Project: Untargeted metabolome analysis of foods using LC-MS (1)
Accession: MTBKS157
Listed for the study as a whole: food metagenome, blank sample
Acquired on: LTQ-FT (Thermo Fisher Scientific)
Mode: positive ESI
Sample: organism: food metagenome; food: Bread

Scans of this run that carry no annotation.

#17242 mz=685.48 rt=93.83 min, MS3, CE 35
mz <- c(264.327, 378.944, 422.855, 502.528, 516.629, 613.799, 626.402)
intensity <- c(5, 4, 13, 31, 28, 14, 100)

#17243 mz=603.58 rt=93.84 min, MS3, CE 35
mz <- c(177.144, 199.144, 245.199, 247.209, 263.282, 265.415, 267.231, 319.391, 341.495, 529.506)
intensity <- c(15, 13, 7, 16, 44, 100, 26, 56, 12, 22)

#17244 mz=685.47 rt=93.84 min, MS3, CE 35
mz <- c(264.546, 502.709, 626.324)
intensity <- c(7, 32, 100)

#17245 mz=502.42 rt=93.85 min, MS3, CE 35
mz <- c(162.966, 177.116, 280.307, 443.354)
intensity <- c(3, 2, 2, 100)

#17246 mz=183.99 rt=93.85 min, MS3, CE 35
mz <- c(59.954, 85.977, 123.038, 124.934, 166.019)
intensity <- c(11, 100, 3, 46, 14)

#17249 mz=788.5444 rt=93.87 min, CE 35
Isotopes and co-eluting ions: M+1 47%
mz <- c(603.562)
intensity <- c(100)

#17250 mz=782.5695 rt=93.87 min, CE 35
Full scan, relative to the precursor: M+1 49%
mz <- c(261.932, 496.331, 518.298, 526.489, 609.339, 663.136, 665.387, 763.670, 764.378, 782.561)
intensity <- c(100, 15, 15, 9, 16, 11, 8, 14, 7, 8)

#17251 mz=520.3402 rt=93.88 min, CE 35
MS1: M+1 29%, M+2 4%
mz <- c(183.979, 502.462)
intensity <- c(19, 100)

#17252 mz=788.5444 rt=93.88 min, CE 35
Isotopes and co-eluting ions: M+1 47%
mz <- c(603.560, 604.535, 690.644)
intensity <- c(100, 61, 2)

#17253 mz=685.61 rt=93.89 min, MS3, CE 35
mz <- c(243.134, 247.335, 333.401, 435.240, 502.715, 626.510)
intensity <- c(12, 7, 20, 10, 54, 100)

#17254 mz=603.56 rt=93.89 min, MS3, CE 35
mz <- c(247.403, 249.061, 263.331, 265.208, 267.092, 285.458, 319.205, 339.250, 341.495, 529.528)
intensity <- c(19, 14, 15, 100, 17, 18, 29, 13, 16, 37)

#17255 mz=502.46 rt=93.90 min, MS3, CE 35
mz <- c(263.344, 280.254, 307.305, 443.330)
intensity <- c(2, 4, 3, 100)

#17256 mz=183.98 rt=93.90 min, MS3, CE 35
mz <- c(60.023, 70.718, 74.249, 85.930, 124.847, 166.092)
intensity <- c(13, 5, 6, 100, 11, 13)

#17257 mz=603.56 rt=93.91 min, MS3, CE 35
mz <- c(187.333, 249.200, 256.514, 265.266, 511.568)
intensity <- c(57, 48, 49, 66, 100)

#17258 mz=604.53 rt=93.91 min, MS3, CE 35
mz <- c(213.376, 235.070, 245.439, 247.112, 248.430, 264.059, 265.324, 279.277, 319.519, 529.782)
intensity <- c(50, 37, 45, 38, 44, 61, 100, 64, 45, 94)

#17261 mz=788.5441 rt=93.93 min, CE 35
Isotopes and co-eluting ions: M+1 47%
mz <- c(603.559, 604.598)
intensity <- c(36, 100)

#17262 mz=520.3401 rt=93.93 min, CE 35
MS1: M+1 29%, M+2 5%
mz <- c(184.084, 502.501)
intensity <- c(19, 100)

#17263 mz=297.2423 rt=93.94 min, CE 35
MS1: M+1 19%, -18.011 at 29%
mz <- c(171.046, 243.278, 261.277, 279.187)
intensity <- c(5, 2, 7, 100)

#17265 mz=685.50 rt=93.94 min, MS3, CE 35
mz <- c(264.401, 442.717, 454.767, 502.519, 626.438, 629.194)
intensity <- c(48, 34, 4, 72, 100, 6)

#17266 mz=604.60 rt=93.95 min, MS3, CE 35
mz <- c(179.231, 263.049, 264.195, 265.294, 266.560, 301.471, 320.202, 323.377, 341.158, 530.041)
intensity <- c(32, 60, 20, 100, 17, 15, 41, 22, 30, 40)

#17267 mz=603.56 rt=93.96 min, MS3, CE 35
mz <- c(259.441, 265.294, 319.590, 455.467, 543.786)
intensity <- c(14, 100, 49, 60, 25)

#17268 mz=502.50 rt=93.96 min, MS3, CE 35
mz <- c(443.401)
intensity <- c(100)

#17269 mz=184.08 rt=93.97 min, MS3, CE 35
mz <- c(59.984, 70.726, 85.975, 124.974, 166.252, 176.632)
intensity <- c(6, 5, 100, 67, 17, 3)

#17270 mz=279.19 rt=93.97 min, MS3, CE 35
mz <- c(134.993, 137.081, 153.055, 164.992, 177.011, 187.123, 209.234, 223.153, 243.223, 261.310)
intensity <- c(6, 11, 6, 11, 11, 8, 11, 8, 35, 100)

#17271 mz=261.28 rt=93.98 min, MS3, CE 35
mz <- c(121.041, 135.013, 145.193, 148.994, 160.936, 163.172, 172.914, 175.139, 233.202, 243.256)
intensity <- c(10, 18, 17, 8, 4, 33, 9, 7, 15, 100)

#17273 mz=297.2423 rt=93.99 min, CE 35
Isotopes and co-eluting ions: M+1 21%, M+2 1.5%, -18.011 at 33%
mz <- c(171.043, 243.298, 261.285, 279.152)
intensity <- c(4, 3, 7, 100)

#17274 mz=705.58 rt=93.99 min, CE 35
mz <- c(347.286, 353.295, 543.661, 563.649, 564.622, 616.951, 662.322, 685.338, 686.599, 687.457)
intensity <- c(10, 10, 22, 16, 63, 21, 33, 10, 53, 100)

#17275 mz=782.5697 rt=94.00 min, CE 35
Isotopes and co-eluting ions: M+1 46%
mz <- c(276.106, 526.344, 598.759, 701.134, 725.024, 740.600)
intensity <- c(83, 34, 51, 100, 58, 15)

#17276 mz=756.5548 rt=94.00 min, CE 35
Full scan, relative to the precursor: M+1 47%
mz <- c(496.417, 500.233, 564.930, 571.589, 601.763, 613.272, 614.410, 615.703, 630.663, 697.267)
intensity <- c(100, 35, 31, 37, 26, 26, 88, 86, 43, 74)

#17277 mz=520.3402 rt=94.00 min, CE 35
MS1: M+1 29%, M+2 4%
mz <- c(184.067, 185.054, 502.458, 503.507)
intensity <- c(18, 3, 44, 100)

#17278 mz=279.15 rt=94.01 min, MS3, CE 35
mz <- c(136.982, 163.102, 165.194, 168.934, 173.023, 177.061, 209.264, 223.251, 243.219, 261.289)
intensity <- c(8, 5, 6, 6, 7, 7, 6, 8, 40, 100)

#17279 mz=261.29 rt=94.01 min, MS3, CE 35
mz <- c(135.112, 136.985, 147.066, 149.190, 153.086, 161.060, 180.590, 187.226, 215.112, 243.196)
intensity <- c(19, 20, 16, 14, 13, 36, 11, 12, 11, 100)

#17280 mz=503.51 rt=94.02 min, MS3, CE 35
mz <- c(162.923, 228.023, 264.075, 280.291, 308.033, 320.148, 443.480, 444.401, 450.294)
intensity <- c(2, 4, 2, 4, 4, 2, 21, 100, 3)

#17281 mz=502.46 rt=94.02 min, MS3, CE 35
mz <- c(280.246, 443.325, 444.433)
intensity <- c(4, 100, 55)

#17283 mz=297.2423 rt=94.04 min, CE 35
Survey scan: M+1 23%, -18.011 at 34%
mz <- c(171.091, 261.153, 279.181)
intensity <- c(4, 6, 100)

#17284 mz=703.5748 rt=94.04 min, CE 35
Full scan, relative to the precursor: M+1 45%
mz <- c(304.968, 420.300, 559.481, 563.382, 564.512, 613.439, 636.566, 672.562, 686.505, 687.570)
intensity <- c(6, 5, 8, 12, 16, 4, 9, 6, 100, 47)

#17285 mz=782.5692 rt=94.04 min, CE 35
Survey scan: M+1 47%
mz <- c(496.213, 522.262, 526.684, 527.550, 595.573, 599.673, 614.949, 639.758, 725.578, 765.879)
intensity <- c(33, 100, 39, 46, 31, 44, 39, 79, 34, 30)

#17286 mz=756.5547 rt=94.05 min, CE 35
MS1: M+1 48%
mz <- c(310.149, 478.404, 499.754, 500.394, 588.608, 608.974, 614.197, 615.447, 621.156, 711.647)
intensity <- c(37, 65, 59, 81, 55, 48, 65, 52, 63, 100)

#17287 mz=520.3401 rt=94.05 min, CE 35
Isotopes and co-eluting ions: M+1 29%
mz <- c(184.157, 185.048, 309.159, 356.132, 479.377, 502.481, 503.468)
intensity <- c(26, 3, 4, 3, 4, 39, 100)

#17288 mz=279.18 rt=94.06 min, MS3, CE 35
mz <- c(137.042, 147.083, 163.059, 165.044, 173.134, 177.101, 223.211, 233.257, 243.206, 261.219)
intensity <- c(8, 7, 6, 7, 9, 6, 9, 6, 37, 100)

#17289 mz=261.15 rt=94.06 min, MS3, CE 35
mz <- c(135.099, 145.306, 161.083, 173.126, 177.170, 187.078, 190.898, 201.232, 233.462, 243.253)
intensity <- c(8, 23, 9, 7, 9, 7, 8, 8, 8, 100)

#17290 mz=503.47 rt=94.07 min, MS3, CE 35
mz <- c(170.950, 256.666, 280.530, 281.262, 309.575, 415.886, 443.473, 444.350)
intensity <- c(5, 5, 3, 2, 2, 3, 31, 100)

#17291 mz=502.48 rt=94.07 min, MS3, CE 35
mz <- c(163.057, 264.428, 265.576, 280.362, 289.606, 308.733, 320.089, 423.481, 443.350, 444.365)
intensity <- c(3, 2, 7, 44, 9, 6, 3, 6, 100, 59)

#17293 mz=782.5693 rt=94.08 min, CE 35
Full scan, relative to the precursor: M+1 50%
mz <- c(454.431, 479.296, 522.581, 527.421, 563.281, 679.824, 697.634, 733.262, 752.211, 765.994)
intensity <- c(28, 16, 92, 27, 26, 23, 100, 71, 48, 23)

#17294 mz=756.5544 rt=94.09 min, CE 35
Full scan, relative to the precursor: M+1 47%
mz <- c(353.206, 459.686, 496.242, 573.473, 576.551, 614.532, 615.535, 657.560, 692.289, 727.104)
intensity <- c(20, 44, 30, 22, 24, 100, 54, 22, 21, 21)

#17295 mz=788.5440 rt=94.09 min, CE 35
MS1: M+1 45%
mz <- c(603.473, 604.601, 605.587)
intensity <- c(31, 70, 100)

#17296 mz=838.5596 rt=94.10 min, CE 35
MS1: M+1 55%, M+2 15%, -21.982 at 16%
mz <- c(572.569, 653.544, 654.409, 802.421)
intensity <- c(3, 100, 3, 4)

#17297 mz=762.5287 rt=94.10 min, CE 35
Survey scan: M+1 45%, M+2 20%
mz <- c(335.288, 339.419, 399.196, 577.578, 603.602, 641.626, 664.775, 702.711, 744.853, 745.713)
intensity <- c(4, 8, 10, 100, 5, 5, 4, 6, 22, 8)

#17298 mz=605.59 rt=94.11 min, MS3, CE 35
mz <- c(249.374, 263.326, 264.185, 265.332, 267.357, 316.232, 320.346, 321.296, 343.283, 530.598)
intensity <- c(29, 100, 47, 49, 23, 72, 53, 43, 60, 88)

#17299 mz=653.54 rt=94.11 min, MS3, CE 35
mz <- c(189.021, 211.344, 281.211, 311.342, 341.701, 351.552, 371.612, 385.527, 561.514, 579.408)
intensity <- c(40, 74, 51, 61, 36, 73, 100, 30, 60, 97)

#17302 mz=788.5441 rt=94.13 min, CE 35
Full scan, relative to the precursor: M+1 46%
mz <- c(341.340, 401.010, 509.240, 515.469, 604.038, 604.809, 605.679, 632.486, 756.809, 772.697)
intensity <- c(5, 10, 5, 5, 32, 57, 100, 4, 6, 6)

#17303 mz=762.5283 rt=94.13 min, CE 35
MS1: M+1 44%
mz <- c(577.585, 669.623, 744.955)
intensity <- c(100, 2, 14)

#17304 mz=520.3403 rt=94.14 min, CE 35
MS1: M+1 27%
mz <- c(184.011, 185.065, 502.432, 503.512)
intensity <- c(19, 2, 42, 100)

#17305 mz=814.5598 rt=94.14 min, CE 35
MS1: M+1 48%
mz <- c(629.563)
intensity <- c(100)

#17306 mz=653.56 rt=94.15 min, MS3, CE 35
mz <- c(197.262, 199.324, 209.083, 214.911, 341.471, 575.329)
intensity <- c(29, 75, 31, 41, 76, 100)

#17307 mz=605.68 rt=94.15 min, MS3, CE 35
mz <- c(213.036, 249.543, 263.135, 266.455, 269.576, 461.128, 502.343)
intensity <- c(25, 69, 42, 100, 30, 95, 25)

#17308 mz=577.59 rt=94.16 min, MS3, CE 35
mz <- c(237.185, 265.251, 503.737)
intensity <- c(100, 88, 76)

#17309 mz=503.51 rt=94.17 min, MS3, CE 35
mz <- c(174.351, 250.149, 265.214, 278.439, 280.275, 289.647, 320.042, 443.540, 444.449, 447.334)
intensity <- c(3, 3, 3, 4, 2, 5, 3, 21, 100, 2)

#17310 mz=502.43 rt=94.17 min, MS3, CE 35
mz <- c(162.934, 280.236, 281.348, 443.326, 444.321)
intensity <- c(4, 6, 2, 100, 33)

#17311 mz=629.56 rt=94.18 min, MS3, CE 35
mz <- c(216.135, 248.080, 249.096, 267.084, 271.225, 288.241, 289.363, 327.532, 345.416, 411.537)
intensity <- c(50, 100, 36, 21, 20, 19, 31, 53, 55, 27)

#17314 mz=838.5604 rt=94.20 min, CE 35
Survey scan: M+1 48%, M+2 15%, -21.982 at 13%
mz <- c(653.566, 740.927)
intensity <- c(100, 3)

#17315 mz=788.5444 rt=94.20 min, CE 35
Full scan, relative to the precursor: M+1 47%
mz <- c(434.478, 508.210, 603.665, 604.685, 605.535, 649.878, 690.670, 691.729, 692.571, 773.559)
intensity <- c(2, 3, 26, 51, 100, 3, 3, 4, 3, 8)

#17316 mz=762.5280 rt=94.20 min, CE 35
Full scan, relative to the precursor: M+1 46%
mz <- c(532.846, 543.667, 549.489, 577.506, 591.572, 593.209, 664.595, 726.466, 744.506)
intensity <- c(3, 4, 3, 100, 5, 3, 4, 3, 3)

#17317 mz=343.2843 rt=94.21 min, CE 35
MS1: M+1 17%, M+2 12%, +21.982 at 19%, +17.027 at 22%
mz <- c(184.054, 213.099, 215.021, 279.176, 297.235, 307.211, 325.159)
intensity <- c(8, 2, 7, 5, 2, 4, 100)

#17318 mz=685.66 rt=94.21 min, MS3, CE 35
mz <- c(264.504, 273.043, 278.452, 476.352, 502.309, 599.648, 626.128, 626.788)
intensity <- c(42, 100, 30, 14, 22, 81, 98, 19)

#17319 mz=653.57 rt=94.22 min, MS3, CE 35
mz <- c(185.242, 191.173, 199.147, 223.217, 231.078, 235.088, 277.366, 323.483, 341.216, 535.602)
intensity <- c(44, 49, 47, 82, 65, 37, 35, 74, 100, 50)

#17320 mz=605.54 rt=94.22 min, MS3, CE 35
mz <- c(249.383, 250.104, 370.346, 494.491, 503.713)
intensity <- c(60, 59, 48, 82, 100)

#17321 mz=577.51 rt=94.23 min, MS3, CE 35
mz <- c(237.437, 341.312, 503.855)
intensity <- c(39, 100, 30)

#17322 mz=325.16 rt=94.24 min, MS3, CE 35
mz <- c(163.104, 223.409, 243.140, 261.155, 279.218, 289.343, 307.210)
intensity <- c(3, 2, 9, 10, 100, 2, 21)

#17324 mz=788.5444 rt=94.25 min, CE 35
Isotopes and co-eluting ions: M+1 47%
mz <- c(603.601)
intensity <- c(100)

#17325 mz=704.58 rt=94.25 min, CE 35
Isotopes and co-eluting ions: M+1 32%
mz <- c(409.400, 461.555, 489.448, 520.684, 562.833, 563.649, 676.637, 685.452, 686.522)
intensity <- c(3, 3, 3, 2, 12, 18, 5, 100, 60)

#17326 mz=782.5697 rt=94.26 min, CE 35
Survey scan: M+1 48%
mz <- c(262.105, 478.413, 500.783, 518.491, 544.510, 733.576, 736.292, 738.586, 746.578)
intensity <- c(89, 90, 100, 83, 10, 51, 78, 71, 21)

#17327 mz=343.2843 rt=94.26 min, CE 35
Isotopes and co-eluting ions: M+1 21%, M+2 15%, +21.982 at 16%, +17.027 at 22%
mz <- c(184.049, 213.066, 215.018, 279.260, 283.275, 301.339, 307.298, 315.284, 325.187)
intensity <- c(17, 3, 6, 6, 3, 2, 5, 2, 100)

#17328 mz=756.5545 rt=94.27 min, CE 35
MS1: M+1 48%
mz <- c(364.154, 406.038, 491.545, 497.551, 500.331, 525.310, 721.477)
intensity <- c(36, 89, 100, 96, 69, 68, 78)

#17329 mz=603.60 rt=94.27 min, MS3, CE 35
mz <- c(177.044, 187.036, 245.281, 247.280, 263.244, 265.304, 267.185, 319.538, 341.517, 529.628)
intensity <- c(21, 45, 35, 32, 19, 100, 19, 50, 41, 73)

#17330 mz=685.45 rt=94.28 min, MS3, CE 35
mz <- c(278.455, 324.922, 502.530, 534.424, 544.834, 597.984, 626.562)
intensity <- c(3, 6, 28, 10, 3, 8, 100)

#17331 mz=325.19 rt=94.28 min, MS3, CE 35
mz <- c(116.841, 187.016, 223.436, 243.307, 261.323, 279.273, 307.331)
intensity <- c(2, 4, 2, 7, 14, 100, 29)

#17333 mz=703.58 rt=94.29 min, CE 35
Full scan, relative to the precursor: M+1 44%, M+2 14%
mz <- c(392.381, 447.139, 520.371, 561.606, 562.610, 577.731, 578.493, 592.208, 626.511, 685.455)
intensity <- c(3, 3, 3, 4, 3, 2, 4, 3, 9, 100)

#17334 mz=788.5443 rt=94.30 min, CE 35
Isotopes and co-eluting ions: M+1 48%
mz <- c(603.505)
intensity <- c(100)

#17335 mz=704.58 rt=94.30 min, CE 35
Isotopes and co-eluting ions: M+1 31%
mz <- c(308.306, 310.145, 397.125, 423.375, 551.612, 563.584, 588.917, 626.449, 685.435, 686.675)
intensity <- c(6, 5, 5, 4, 6, 20, 5, 16, 100, 39)

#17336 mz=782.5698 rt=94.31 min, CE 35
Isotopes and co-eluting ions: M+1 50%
mz <- c(243.929, 262.070, 478.709, 500.840, 522.309, 526.354, 664.255, 694.722, 715.482, 764.464)
intensity <- c(9, 100, 19, 10, 24, 33, 22, 16, 18, 22)

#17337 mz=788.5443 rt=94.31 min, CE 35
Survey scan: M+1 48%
mz <- c(603.550, 604.534, 605.188, 691.689)
intensity <- c(42, 100, 2, 3)

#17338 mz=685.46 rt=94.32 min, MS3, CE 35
mz <- c(266.324, 500.727, 502.557, 516.675, 626.452)
intensity <- c(4, 33, 49, 17, 100)

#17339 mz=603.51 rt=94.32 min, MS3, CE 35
mz <- c(215.277, 249.106, 263.289, 265.142, 267.202, 319.350, 340.580, 389.641, 511.316, 529.508)
intensity <- c(12, 9, 24, 100, 11, 14, 10, 9, 10, 12)

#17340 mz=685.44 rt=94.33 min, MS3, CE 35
mz <- c(286.659, 502.100, 626.487)
intensity <- c(55, 38, 100)

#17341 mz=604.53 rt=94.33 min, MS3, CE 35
mz <- c(195.340, 223.945, 265.286, 266.316, 302.437, 320.548, 321.325, 512.504, 529.615, 530.637)
intensity <- c(49, 76, 64, 100, 96, 67, 45, 59, 76, 67)

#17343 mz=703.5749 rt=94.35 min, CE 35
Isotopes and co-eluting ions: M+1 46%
mz <- c(364.317, 376.155, 407.224, 536.294, 561.369, 562.695, 626.485, 658.472, 684.924, 685.557)
intensity <- c(4, 4, 3, 2, 7, 3, 7, 3, 16, 100)

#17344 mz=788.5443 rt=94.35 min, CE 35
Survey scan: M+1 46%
mz <- c(603.523)
intensity <- c(100)

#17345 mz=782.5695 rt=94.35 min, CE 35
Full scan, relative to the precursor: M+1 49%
mz <- c(526.500, 613.695, 641.563, 669.984)
intensity <- c(100, 43, 26, 48)

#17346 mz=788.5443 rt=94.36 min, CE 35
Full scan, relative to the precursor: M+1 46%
mz <- c(603.537, 604.597, 690.594)
intensity <- c(100, 45, 2)

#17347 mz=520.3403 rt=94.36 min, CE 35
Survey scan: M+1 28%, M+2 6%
mz <- c(184.030, 502.401)
intensity <- c(20, 100)

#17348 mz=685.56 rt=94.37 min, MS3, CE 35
mz <- c(369.803, 502.610, 516.636, 626.416)
intensity <- c(12, 23, 23, 100)

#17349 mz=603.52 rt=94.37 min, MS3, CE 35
mz <- c(191.181, 205.314, 221.318, 245.374, 263.097, 265.474, 267.194, 283.166, 319.262, 529.838)
intensity <- c(32, 34, 32, 45, 77, 68, 34, 42, 100, 76)

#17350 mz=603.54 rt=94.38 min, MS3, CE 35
mz <- c(180.766, 265.236, 303.691, 319.438, 529.786, 568.163)
intensity <- c(34, 76, 100, 16, 91, 26)

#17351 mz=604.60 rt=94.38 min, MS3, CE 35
mz <- c(245.067, 255.253, 264.565, 265.372, 266.453, 319.268, 320.401, 321.467, 341.479, 529.505)
intensity <- c(50, 20, 55, 47, 100, 44, 17, 23, 31, 17)

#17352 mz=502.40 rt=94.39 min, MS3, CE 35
mz <- c(163.022, 180.964, 280.358, 443.292, 443.913)
intensity <- c(3, 3, 5, 100, 4)

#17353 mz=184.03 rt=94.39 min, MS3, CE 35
mz <- c(59.946, 70.636, 85.960, 125.019)
intensity <- c(6, 4, 100, 13)

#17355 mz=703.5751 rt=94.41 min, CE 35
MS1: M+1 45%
mz <- c(364.388, 376.272, 390.313, 561.330, 562.467, 566.230, 577.681, 626.483, 685.446)
intensity <- c(2, 2, 3, 5, 3, 2, 7, 5, 100)

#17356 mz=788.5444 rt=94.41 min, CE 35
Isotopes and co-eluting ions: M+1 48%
mz <- c(603.649, 604.625)
intensity <- c(40, 100)

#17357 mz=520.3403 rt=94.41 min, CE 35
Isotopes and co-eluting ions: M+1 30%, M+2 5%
mz <- c(184.077, 502.393)
intensity <- c(19, 100)

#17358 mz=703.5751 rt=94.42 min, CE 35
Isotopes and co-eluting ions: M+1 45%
mz <- c(346.991, 353.283, 365.243, 463.541, 465.347, 563.790, 564.605, 627.273, 686.538, 687.465)
intensity <- c(14, 27, 15, 20, 18, 55, 29, 35, 100, 72)

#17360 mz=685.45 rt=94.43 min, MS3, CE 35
mz <- c(207.302, 264.302, 277.882, 502.415, 516.464, 626.417, 655.303, 667.812)
intensity <- c(7, 79, 22, 63, 40, 100, 14, 27)

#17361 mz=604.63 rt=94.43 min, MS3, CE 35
mz <- c(175.040, 189.072, 203.311, 228.256, 246.418, 265.277, 266.132, 267.283, 327.199, 341.570)
intensity <- c(16, 31, 32, 24, 58, 100, 68, 24, 57, 37)

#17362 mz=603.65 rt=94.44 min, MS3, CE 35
mz <- c(245.411, 247.152, 248.201, 249.125, 265.263, 277.324, 313.306, 319.412, 443.519, 529.628)
intensity <- c(19, 61, 17, 29, 50, 13, 18, 100, 13, 21)

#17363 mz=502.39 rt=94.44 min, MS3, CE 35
mz <- c(163.116, 165.944, 181.042, 264.309, 280.184, 307.311, 443.337)
intensity <- c(4, 2, 3, 3, 4, 6, 100)

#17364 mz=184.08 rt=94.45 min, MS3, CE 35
mz <- c(59.825, 85.992, 101.982, 125.036, 165.997)
intensity <- c(20, 100, 3, 12, 21)

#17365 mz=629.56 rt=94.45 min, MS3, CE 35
mz <- c(197.198, 203.133, 211.063, 225.182, 247.261, 289.225, 309.167, 345.044, 459.161, 555.634)
intensity <- c(15, 14, 95, 33, 13, 63, 30, 100, 11, 28)

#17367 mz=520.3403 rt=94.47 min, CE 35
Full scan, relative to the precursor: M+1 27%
mz <- c(184.081, 502.408)
intensity <- c(19, 100)

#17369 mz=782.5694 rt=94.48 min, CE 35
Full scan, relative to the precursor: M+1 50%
mz <- c(264.326, 280.293, 496.680, 500.586, 504.454, 527.522, 558.474, 641.358, 657.950, 765.477)
intensity <- c(38, 98, 53, 47, 64, 53, 35, 88, 86, 100)

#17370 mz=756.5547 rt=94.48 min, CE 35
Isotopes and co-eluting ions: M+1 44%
mz <- c(413.382, 500.283, 591.816, 712.425)
intensity <- c(44, 100, 26, 23)

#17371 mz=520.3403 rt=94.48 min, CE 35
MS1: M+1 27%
mz <- c(184.057, 185.114, 281.196, 502.445, 503.486)
intensity <- c(20, 3, 2, 100, 70)

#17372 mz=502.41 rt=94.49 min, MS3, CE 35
mz <- c(162.902, 280.430, 307.420, 443.336)
intensity <- c(3, 2, 2, 100)

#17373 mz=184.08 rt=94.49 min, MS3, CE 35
mz <- c(59.865, 86.048, 124.986)
intensity <- c(9, 100, 33)

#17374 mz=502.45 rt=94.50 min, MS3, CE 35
mz <- c(148.513, 163.230, 176.988, 181.003, 264.617, 280.406, 308.399, 443.417, 444.384)
intensity <- c(2, 3, 4, 3, 4, 4, 10, 100, 64)

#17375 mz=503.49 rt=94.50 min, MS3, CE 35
mz <- c(163.160, 233.141, 267.437, 279.284, 280.273, 302.406, 443.362, 444.307)
intensity <- c(3, 2, 2, 4, 11, 3, 21, 100)

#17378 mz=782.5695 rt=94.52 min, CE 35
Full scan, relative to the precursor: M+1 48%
mz <- c(261.897, 441.240, 479.806, 500.352, 526.356, 544.107, 678.911, 733.151, 747.500, 765.135)
intensity <- c(100, 29, 75, 34, 42, 47, 49, 57, 44, 40)

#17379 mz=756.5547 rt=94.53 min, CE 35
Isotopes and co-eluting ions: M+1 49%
mz <- c(423.446, 450.120, 478.753, 496.350, 517.138, 614.641, 615.649, 625.138, 662.042, 671.822)
intensity <- c(61, 32, 34, 62, 23, 45, 100, 23, 30, 84)

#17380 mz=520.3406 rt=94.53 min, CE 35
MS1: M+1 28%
mz <- c(184.052, 185.142, 502.574, 503.467)
intensity <- c(12, 5, 41, 100)
